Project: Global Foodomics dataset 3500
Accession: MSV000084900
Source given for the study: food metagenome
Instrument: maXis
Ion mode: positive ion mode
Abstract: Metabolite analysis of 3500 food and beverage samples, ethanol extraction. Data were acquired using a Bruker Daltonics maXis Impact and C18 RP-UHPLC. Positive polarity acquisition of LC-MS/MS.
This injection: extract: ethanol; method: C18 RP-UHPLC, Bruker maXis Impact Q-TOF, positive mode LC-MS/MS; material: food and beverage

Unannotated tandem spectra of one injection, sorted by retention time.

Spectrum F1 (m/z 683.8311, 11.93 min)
438.2896	999
409.2697	981
467.3120	851
679.4604	796
496.3329	769
447.2934	765
380.2478	694
389.2545	693
621.4211	690
505.3373	631

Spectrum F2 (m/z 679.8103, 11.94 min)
184.0743	999
438.2888	874
409.2676	813
467.3102	656
380.2487	653
496.3304	524
389.2535	495
447.2942	466
409.7701	400
496.8345	384

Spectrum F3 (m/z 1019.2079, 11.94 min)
1019.2098	999
679.4597	26
737.5081	25
1017.6838	24
505.3340	21
853.5887	19
621.4188	18
795.5474	18
563.3752	17
447.2946	16

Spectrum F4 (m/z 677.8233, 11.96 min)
184.0739	999
438.2888	801
409.2686	709
467.3097	658
380.2482	500
389.2517	436
447.2946	433
496.3271	417
467.8165	402
505.3382	351

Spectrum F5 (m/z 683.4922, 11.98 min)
409.2685	999
438.2886	812
467.3074	724
438.7908	631
496.3290	619
467.8119	607
380.2449	596
447.2930	592
679.4630	582
505.3356	574

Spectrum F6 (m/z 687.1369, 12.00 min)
687.1365	999
438.2882	25
467.3090	21
496.3305	18
679.4611	18
621.4202	17
447.2938	17
409.2684	17
505.3352	15
389.2521	14

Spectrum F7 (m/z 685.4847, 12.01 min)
438.2878	999
447.2954	773
679.4631	769
409.2681	766
496.3304	720
505.3356	671
467.3104	650
380.2467	644
621.4206	602
389.2521	580

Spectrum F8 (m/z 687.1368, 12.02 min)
687.1368	999
438.2887	21
467.3104	19
409.2679	19
679.4639	18
621.4192	17
447.2941	16
380.2461	15
389.2516	15
496.3299	15

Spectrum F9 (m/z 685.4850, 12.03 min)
467.3107	999
447.2921	894
438.2892	820
409.2679	814
496.3292	793
679.4595	741
505.3370	717
389.2522	709
621.4214	697
563.3765	619

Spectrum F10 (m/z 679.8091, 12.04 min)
438.2895	999
409.2675	928
467.3103	911
447.2935	665
380.2462	662
496.3309	646
389.2530	531
467.8109	507
438.7916	484
184.0739	479

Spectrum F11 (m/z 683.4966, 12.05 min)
438.2888	999
467.3096	917
389.2523	839
409.2682	823
467.8123	745
380.2483	710
447.2943	702
496.3296	626
679.4592	619
621.4194	570

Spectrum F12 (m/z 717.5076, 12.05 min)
463.2840	999
184.0750	738
355.2278	588
717.5099	492
464.2865	261
132.1020	133
429.3358	132
356.2250	118
385.2719	102
86.0967	88

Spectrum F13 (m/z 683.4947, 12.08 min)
409.2670	999
467.3106	973
438.2878	797
380.2474	735
447.2910	700
496.3290	621
615.4962	588
679.4611	569
389.2518	547
505.3378	528

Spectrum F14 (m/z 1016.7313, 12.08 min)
679.4579	999
737.5016	900
621.4195	866
563.3782	847
911.6366	819
1016.7290	763
853.5849	761
505.3342	755
795.5474	745
175.1336	628

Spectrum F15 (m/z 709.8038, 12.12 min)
706.4826	999
706.8185	801
706.1492	514
687.1366	336
686.8032	294
707.1535	290
687.4695	210
707.4934	119
687.8077	107
184.0738	58

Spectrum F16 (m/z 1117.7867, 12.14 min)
752.5209	999
753.5236	408
693.4489	266
569.4561	147
146.9824	122
754.5286	110
694.4517	85
547.4784	52
570.4556	51
695.4543	30

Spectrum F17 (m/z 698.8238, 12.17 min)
184.0745	999
438.2895	839
696.4697	568
409.2701	557
467.3084	553
380.2478	534
496.3280	525
496.8325	497
505.3366	444
117.0916	403

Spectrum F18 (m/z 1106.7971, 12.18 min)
184.0743	999
752.5213	824
730.5389	441
753.5244	357
693.4459	233
731.5424	179
146.9824	142
569.4562	136
754.5295	100
694.4514	77

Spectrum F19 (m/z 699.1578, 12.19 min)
184.0750	999
467.3097	686
438.2902	679
409.2676	560
496.3318	533
380.2440	404
447.2975	337
505.3304	313
389.2527	295
371.2421	282

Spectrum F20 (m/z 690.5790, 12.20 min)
687.1363	999
687.4717	881
687.8046	406
686.8029	221
688.1396	190
690.5790	145
688.4726	51
563.5047	35
435.3275	22

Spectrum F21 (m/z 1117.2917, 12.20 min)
752.5216	999
753.5262	510
693.4481	258
569.4558	142
754.5300	134
146.9821	125
694.4523	119
547.4781	54
570.4590	46
755.5355	32

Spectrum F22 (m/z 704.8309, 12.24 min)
184.0736	999
467.3081	335
409.2675	311
438.2890	304
389.2517	260
496.3280	256
447.2927	255
679.4585	248
505.3341	248
621.4189	227

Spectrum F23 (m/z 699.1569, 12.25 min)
467.3080	999
438.2879	947
409.2663	890
496.3304	750
447.2929	701
380.2438	571
389.2534	545
525.3537	515
505.3339	459
467.8136	449

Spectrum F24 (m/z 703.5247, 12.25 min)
184.0738	999
703.5283	735
467.3091	416
438.2901	379
496.3283	309
380.2451	288
409.2664	288
525.3505	274
621.4191	272
679.4598	255

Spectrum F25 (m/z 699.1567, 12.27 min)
438.2892	999
467.3087	963
409.2676	856
496.3320	706
447.2922	656
380.2466	622
525.3485	562
389.2503	513
554.3713	478
438.7897	464

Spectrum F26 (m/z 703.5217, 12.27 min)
184.0738	999
438.2895	572
467.3086	540
409.2686	518
496.3297	485
525.3510	425
679.4589	418
447.2942	392
703.5294	351
505.3353	338

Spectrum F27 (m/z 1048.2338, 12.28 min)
1048.2302	999
505.3315	24
737.5013	23
679.4571	22
563.3788	22
795.5481	20
853.5886	16
447.2950	16
1045.7535	15
117.0909	14

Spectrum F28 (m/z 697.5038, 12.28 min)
438.2881	999
467.3090	877
409.2677	731
496.3310	671
447.2944	647
380.2455	617
525.3519	543
438.7898	492
389.2530	411
467.8114	411

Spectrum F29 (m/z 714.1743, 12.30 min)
711.8063	999
711.4679	974
184.0743	894
712.1379	816
712.4816	568
710.9594	219
711.2305	219
447.2902	218
389.2568	170
157.1050	144

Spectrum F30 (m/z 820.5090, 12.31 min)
752.5190	999
753.5242	537
693.4454	381
569.4531	273
146.9821	267
694.4541	152
754.5287	123
570.4573	93
547.4727	91
706.1535	33

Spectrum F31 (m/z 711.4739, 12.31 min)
707.8206	999
708.1553	378
707.4856	231
711.4766	166
708.4897	139
707.1530	99
706.8173	54
184.0718	37
708.8295	36
687.1329	30

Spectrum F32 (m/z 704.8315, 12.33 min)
184.0736	999
438.2878	790
467.3090	748
447.2929	611
409.2692	592
496.3318	590
679.4612	575
525.3516	485
389.2517	484
380.2463	439

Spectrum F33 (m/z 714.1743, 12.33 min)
711.4675	999
711.8098	800
712.1402	712
184.0739	526
712.4749	497
467.3059	176
505.3339	148
621.4157	135
711.2090	127
175.1322	120

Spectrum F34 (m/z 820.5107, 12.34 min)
752.5204	999
753.5222	526
693.4467	350
146.9814	345
569.4533	256
694.4493	199
754.5300	149
547.4752	122
570.4609	92
818.5594	66

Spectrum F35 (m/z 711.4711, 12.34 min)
707.8214	999
708.1541	430
707.4885	312
711.4712	167
707.1508	108
708.4890	108
706.8177	61
708.8242	48
679.4566	47
706.4757	44

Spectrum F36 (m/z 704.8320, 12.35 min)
184.0744	999
467.3097	927
438.2886	830
496.3295	721
409.2675	688
447.2953	671
679.4606	595
505.3360	588
621.4188	512
525.3511	464

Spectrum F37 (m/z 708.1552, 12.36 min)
706.4841	999
706.1495	827

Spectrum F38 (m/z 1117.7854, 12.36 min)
752.5203	999
753.5250	413
693.4465	262
569.4546	164
146.9830	158
754.5261	116
694.4502	113
570.4554	57
547.4712	56
695.4506	31

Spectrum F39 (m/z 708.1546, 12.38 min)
706.4835	999
706.1488	822

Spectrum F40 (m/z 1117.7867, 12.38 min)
752.5209	999
753.5242	422
693.4456	263
146.9820	162
569.4554	116
694.4526	100
754.5271	95
570.4579	57
547.4736	53
695.4545	27

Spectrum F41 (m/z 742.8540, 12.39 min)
184.0731	999
132.1018	356
740.4986	258
146.9835	246
569.4551	191
706.1486	184
730.5381	182
693.4519	142
740.8435	139
694.4513	120

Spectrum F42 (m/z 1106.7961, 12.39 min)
184.0743	999
752.5214	784
730.5388	455
753.5258	398
693.4471	219
731.5411	210
146.9824	163
569.4572	110
694.4497	95
726.5071	87

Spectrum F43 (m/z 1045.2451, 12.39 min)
752.5199	999
737.4977	537
753.5276	400
679.4598	370
563.3752	369
621.4164	365
795.5467	359
853.5831	334
911.6337	328
175.1356	300

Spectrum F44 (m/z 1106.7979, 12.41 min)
184.0740	999
752.5211	846
730.5397	440
753.5245	402
693.4453	231
731.5409	199
146.9827	110
726.5046	104
694.4529	97
569.4562	97

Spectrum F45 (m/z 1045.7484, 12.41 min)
752.5159	999
679.4628	601
753.5231	589
853.5875	534
795.5431	504
1045.7504	485
737.5001	437
621.4158	419
117.0908	379
693.4506	374

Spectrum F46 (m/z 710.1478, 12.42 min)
706.8177	999
706.4832	993
707.1519	604
707.4865	227
706.1479	92
707.8196	80
708.1541	23

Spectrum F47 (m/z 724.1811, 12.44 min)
184.0742	999
706.1484	864
706.4839	689
706.8168	327
146.9829	258
667.4315	232
543.4366	174
521.4542	165
707.1531	150
380.2435	70

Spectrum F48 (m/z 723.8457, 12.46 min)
184.0731	999
706.1509	896
706.4847	890
146.9819	521
706.8170	479
667.4314	296
543.4401	286
521.4552	250
467.3089	186
438.2859	165

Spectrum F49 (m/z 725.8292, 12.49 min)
184.0740	999
725.8308	300
706.4839	54
706.1466	46
706.8170	32
185.0766	24

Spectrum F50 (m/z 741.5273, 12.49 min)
184.0733	999
146.9833	324
132.1011	219
730.5397	203
547.4783	145
693.4485	140
438.2877	130
738.5022	128
463.2827	117
569.4663	116

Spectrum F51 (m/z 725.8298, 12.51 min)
184.0735	999
725.8293	528
706.4794	37
706.1469	30
706.8192	25
185.0760	20

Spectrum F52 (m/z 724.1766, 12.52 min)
184.0737	999
706.1506	399
146.9824	389
706.4838	368
438.2914	259
409.2686	258
467.3109	251
543.4395	242
496.3318	239
706.8159	239

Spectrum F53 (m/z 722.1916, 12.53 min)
467.3067	999
438.2873	991
409.2664	946
496.3289	940
438.7910	744
380.2457	744
496.8301	688
447.2953	662
389.2498	594
679.4579	576

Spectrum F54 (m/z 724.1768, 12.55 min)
184.0736	999
467.3079	452
438.2864	447
409.2690	365
706.1468	345
146.9822	319
438.7890	312
496.3294	312
525.3509	303
447.2900	298

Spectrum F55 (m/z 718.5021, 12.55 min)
467.3080	999
438.2882	866
409.2663	859
496.3315	622
380.2466	486
525.3486	440
447.2914	410
438.7896	380
389.2525	379
505.3320	377

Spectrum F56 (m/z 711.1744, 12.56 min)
707.4857	999
707.8215	601
707.1481	260
108.0855	161
505.3365	128
708.1529	122
184.0735	108
547.4691	101
679.4595	97
117.0897	97

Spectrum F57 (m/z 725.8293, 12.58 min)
725.8294	999
184.0737	549
467.3081	28
438.2876	24
409.2659	23
525.3506	22
496.3311	20
447.2945	17
679.4612	16
505.3344	16

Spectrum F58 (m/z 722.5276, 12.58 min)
438.2878	999
467.3103	940
409.2675	861
380.2465	770
496.3303	715
447.2916	699
525.3492	601
467.8124	541
679.4581	536
389.2507	509

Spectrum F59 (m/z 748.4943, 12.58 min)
146.9820	999
569.4539	911
693.4458	874
547.4726	545
725.8300	267
725.4947	218
694.4501	217
570.4573	207
548.4738	153
726.1600	153

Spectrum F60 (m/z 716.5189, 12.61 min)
438.2880	999
409.2675	968
467.3076	864
496.3294	787
380.2463	710
525.3519	572
447.2929	548
438.7907	433
496.8314	418
554.3733	417
